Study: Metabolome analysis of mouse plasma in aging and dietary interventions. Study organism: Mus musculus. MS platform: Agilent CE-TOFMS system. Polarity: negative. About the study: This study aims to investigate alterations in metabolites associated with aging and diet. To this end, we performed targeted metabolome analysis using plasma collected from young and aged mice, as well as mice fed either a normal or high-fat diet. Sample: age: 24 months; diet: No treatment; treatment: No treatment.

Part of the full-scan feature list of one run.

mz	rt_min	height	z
58.821	4.48	4.4e3	-
92.214	4.48	3.2e3	-
92.337	4.48	2.3e3	-
61.345	4.48	2.1e3	-
61.870	4.48	1.5e3	-
121.972	4.48	1.4e3	-
194.984	4.49	1.8e3	-
137.048	4.49	1.7e3	-
92.133	4.50	8.0e3	-
60.755	4.50	3.2e3	-
120.818	4.50	3.1e3	-
61.291	4.52	2.3e3	-
92.470	4.52	1.7e3	-
144.996	4.52	1.7e3	-
59.851	4.53	9.7e3	-
60.519	4.53	4.1e3	-
118.288	4.53	2.1e3	-
60.614	4.54	3.7e3	-
120.205	4.55	7.9e3	-
58.678	4.55	4.1e3	-
61.446	4.55	1.9e3	-
60.420	4.56	4.7e3	-
60.709	4.57	3.3e3	-
682.022	4.57	2.0e3	-
61.747	4.57	1.6e3	-
62.113	4.57	1.4e3	-
58.510	4.58	2.6e3	-
123.994	4.58	2.1e3	-
119.937	4.59	7.7e3	-
119.778	4.60	1.0e4	-
120.358	4.60	5.2e3	-
61.090	4.60	3.3e3	-
121.574	4.60	1.9e3	-
118.971	4.60	1.9e3	-
60.900	4.62	2.5e3	-
121.766	4.62	1.6e3	-
60.573	4.63	4.1e3	-
120.550	4.63	4.0e3	-
120.174	4.64	8.4e3	-
92.191	4.65	3.7e3	-
77.994	4.65	3.1e3	-
92.219	4.66	3.3e3	-
121.304	4.66	2.3e3	-
61.784	4.66	1.7e3	-
59.946	4.67	7.6e3	-
122.047	4.67	3.2e3	-
121.189	4.67	2.5e3	-
61.729	4.67	1.5e3	-
120.805	4.68	3.0e3	-
120.984	4.68	2.6e3	-
61.359	4.69	2.1e3	-
137.048	4.69	2.0e3	-
194.989	4.72	1.4e3	-
59.860	4.75	9.1e3	-
152.064	4.75	2.0e3	-
92.493	4.75	1.6e3	-
118.584	4.76	2.0e3	-
120.345	4.77	5.4e3	-
92.314	4.77	2.7e3	-
121.240	4.78	2.5e3	-
59.955	4.83	7.8e3	-
58.910	4.83	4.1e3	-
58.568	4.83	3.5e3	-
61.373	4.83	2.1e3	-
75.980	4.83	1.8e3	-
119.854	4.84	9.3e3	-
60.148	4.84	7.6e3	-
61.564	4.84	1.8e3	-
60.167	4.86	7.3e3	-
60.212	4.87	6.7e3	-
121.946	4.87	1.6e3	-
106.022	4.88	2.1e3	-
152.060	4.88	2.0e3	-
92.549	4.88	1.5e3	-
92.426	4.89	1.9e3	-
73.030	4.89	1.5e3	-
61.090	4.91	3.4e3	-
61.209	4.91	2.4e3	-
123.994	4.91	2.3e3	-
60.650	4.92	3.6e3	-
60.130	4.93	9.5e3	-
121.445	4.93	2.2e3	-
120.371	4.94	5.1e3	-
155.004	4.95	1.6e3	-
121.144	4.96	2.9e3	-
91.038	4.96	2.6e3	-
92.292	4.96	2.6e3	-
77.023	4.96	2.1e3	-
118.085	4.96	2.0e3	-
118.832	4.97	1.8e3	-
92.133	4.98	7.9e3	-
120.805	4.98	2.9e3	-
60.945	4.98	2.6e3	-
120.882	4.99	2.9e3	-
118.173	5.01	2.2e3	-
121.413	5.01	2.0e3	-
144.991	5.01	1.6e3	-
60.185	5.02	7.4e3	-
62.095	5.02	1.4e3	-
60.207	5.03	6.4e3	-
121.330	5.03	2.3e3	-
60.230	5.04	6.5e3	-
682.021	5.06	2.2e3	-
61.624	5.06	1.8e3	-
120.415	5.07	5.1e3	-
118.073	5.07	2.1e3	-
60.121	5.08	9.3e3	-
92.147	5.08	8.2e3	-
62.072	5.08	1.5e3	-
119.976	5.09	7.1e3	-
58.968	5.09	4.5e3	-
60.619	5.09	3.6e3	-
61.090	5.09	3.4e3	-
134.048	5.11	2.0e3	-
61.209	5.13	2.6e3	-
123.993	5.13	2.4e3	-
61.400	5.13	2.0e3	-
60.882	5.15	2.7e3	-
124.031	5.15	2.1e3	-
58.651	5.16	4.0e3	-
61.218	5.17	2.4e3	-
60.094	5.18	1.0e4	-
60.248	5.18	5.9e3	-
134.044	5.18	2.4e3	-
121.356	5.18	2.3e3	-
121.535	5.18	1.9e3	-
61.756	5.18	1.6e3	-
121.933	5.18	1.5e3	-
61.729	5.22	1.6e3	-
92.191	5.23	3.8e3	-
121.138	5.23	3.1e3	-
92.314	5.23	2.7e3	-
61.263	5.23	2.3e3	-
60.854	5.24	2.8e3	-
124.036	5.24	2.3e3	-
92.459	5.24	1.9e3	-
144.991	5.24	1.6e3	-
120.850	5.25	3.0e3	-
120.174	5.26	8.4e3	-
120.211	5.26	7.0e3	-
61.674	5.27	1.6e3	-
61.286	5.28	2.3e3	-
91.033	5.28	1.8e3	-
61.236	5.30	2.3e3	-
92.134	5.31	7.6e3	-
58.590	5.31	3.7e3	-
134.048	5.31	2.3e3	-
118.648	5.31	1.9e3	-
118.022	5.31	1.8e3	-
60.356	5.32	5.1e3	-
61.546	5.32	1.8e3	-
61.848	5.32	1.4e3	-
119.989	5.33	7.0e3	-
120.780	5.33	3.1e3	-
682.025	5.33	2.2e3	-
92.404	5.33	2.0e3	-
121.477	5.33	2.0e3	-
137.048	5.33	1.9e3	-
59.955	5.34	7.7e3	-
60.868	5.34	2.9e3	-
62.028	5.34	2.6e3	-
61.505	5.34	1.9e3	-
58.848	5.35	4.4e3	-
124.036	5.35	2.1e3	-
120.959	5.36	2.6e3	-
118.959	5.36	2.1e3	-
91.036	5.36	1.4e3	-
120.191	5.37	8.2e3	-
120.243	5.37	6.2e3	-
144.996	5.37	1.5e3	-
59.941	5.41	8.1e3	-
60.546	5.41	4.2e3	-
61.113	5.41	3.0e3	-
120.448	5.42	4.6e3	-
682.018	5.42	1.9e3	-
144.991	5.42	1.7e3	-
121.522	5.44	1.8e3	-
117.940	5.44	1.5e3	-
58.942	5.45	4.7e3	-
118.927	5.45	2.0e3	-
121.869	5.45	1.5e3	-
58.910	5.46	4.3e3	-
60.764	5.46	3.1e3	-
121.458	5.46	2.0e3	-
60.918	5.47	2.7e3	-
118.705	5.47	1.9e3	-
61.501	5.48	1.8e3	-
59.842	5.50	9.6e3	-
137.048	5.50	1.8e3	-
61.802	5.50	1.6e3	-
61.414	5.51	2.1e3	-
59.955	5.52	7.8e3	-
120.812	5.52	3.0e3	-
61.632	5.52	1.8e3	-
119.746	5.53	1.1e4	-
61.391	5.53	1.9e3	-
137.044	5.53	1.7e3	-
119.810	5.54	1.0e4	-
61.090	5.54	3.4e3	-
92.370	5.54	2.3e3	-
